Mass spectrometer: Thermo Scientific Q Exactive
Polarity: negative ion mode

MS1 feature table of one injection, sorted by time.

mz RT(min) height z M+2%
192.020 1.03 1.1e5 - -
249.126 1.04 4.6e5 - -
260.017 1.04 2.3e5 - -
285.103 1.04 1.7e5 - -
268.047 1.04 1.2e5 - -
248.130 1.04 1.2e5 - -
224.040 1.06 7.4e5 1 -
146.063 1.06 2.4e5 1 -
223.044 1.06 1.9e5 - -
302.018 1.14 2.7e5 - -
122.025 1.21 3.1e5 - -
198.954 1.29 4.5e5 - -
197.958 1.30 1.2e5 - -
210.931 1.32 2.1e5 - -
208.934 1.33 5.0e5 - -
336.898 1.58 2.4e5 - -
254.961 1.59 1.2e5 - -
276.931 1.60 3.5e5 - -
181.009 1.61 4.0e5 - -
300.968 1.62 1.7e5 - -
100.986 1.62 3.4e5 - -
162.960 1.62 1.2e5 - -
340.924 1.63 1.2e5 - -
196.994 1.64 3.9e5 - -
154.947 1.64 3.0e5 - -
117.929 1.64 2.6e5 1 -
144.975 1.64 2.5e5 - -
195.906 1.64 2.3e5 1 -
119.976 1.64 2.2e5 - -
166.016 1.64 2.0e5 - -
236.953 1.64 1.9e5 - -
272.883 1.64 1.8e5 - -
232.979 1.64 1.7e5 - -
141.020 1.64 1.6e5 - -
173.957 1.64 1.2e5 - -
204.970 1.64 1.1e5 - -
159.009 1.64 1.1e5 - -
118.005 1.64 9.0e5 1 -
105.960 1.64 2.0e5 - -
165.020 1.64 1.9e5 - -
235.953 1.65 5.9e5 - -
101.981 1.65 2.3e5 - -
143.991 1.65 1.6e5 - -
72.993 1.65 1.3e5 - -
123.989 1.65 1.3e5 - -
339.927 1.65 1.3e5 - -
258.921 1.66 2.3e5 - -
179.038 1.70 4.0e5 - -
234.098 1.70 1.2e5 - -
94.030 1.70 2.1e5 - -
137.036 1.76 1.2e5 - -
71.013 1.77 3.1e5 - -
100.004 1.80 3.4e5 - -
130.087 1.80 3.1e5 - -
111.020 1.80 1.4e5 - -
112.999 1.80 1.1e5 - -
94.972 1.80 1.4e5 - -
116.072 1.82 1.6e5 - -
92.975 1.83 3.8e5 - -
498.930 1.87 1.7e5 - -
122.025 1.87 6.7e5 - -
273.127 1.88 2.6e5 2 -
489.277 1.89 3.0e5 1 -
259.111 1.89 1.5e5 - -
259.064 1.91 3.6e5 1 -
217.976 1.91 2.0e5 - -
148.952 1.91 1.4e5 - -
607.094 1.92 3.7e5 1 -
321.044 1.92 2.0e5 - -
239.997 1.93 1.7e5 - -
473.282 1.94 7.9e5 - -
305.049 1.94 4.4e5 - -
543.082 1.94 2.8e5 1 -
671.107 1.94 2.6e5 1 -
479.069 1.94 2.5e5 1 -
293.179 1.94 2.1e5 - -
243.069 1.94 2.1e5 - -
118.918 1.95 1.1e5 - -
265.148 1.95 8.2e5 1 -
474.285 1.97 2.4e5 1 -
295.111 1.97 2.4e5 2 -
281.124 1.97 1.6e5 2 -
309.174 1.97 1.5e5 - -
187.007 1.97 2.7e5 - -
132.057 1.98 1.7e5 - -
493.085 1.98 1.1e5 - -
122.025 2.01 5.5e5 - -
484.172 2.01 3.8e5 - -
183.004 2.01 2.4e5 - -
297.153 2.01 9.4e5 1 -
250.145 2.01 5.9e5 1 -
281.059 2.01 1.9e5 - -
296.064 2.01 1.5e5 2 -
315.136 2.01 1.4e5 - -
182.009 2.02 1.5e5 - -
865.501 2.03 3.5e5 1 23
319.231 2.04 2.6e5 1 -
283.110 2.04 1.9e5 1 -
229.958 2.05 1.6e5 - -
316.117 2.05 1.2e5 - -
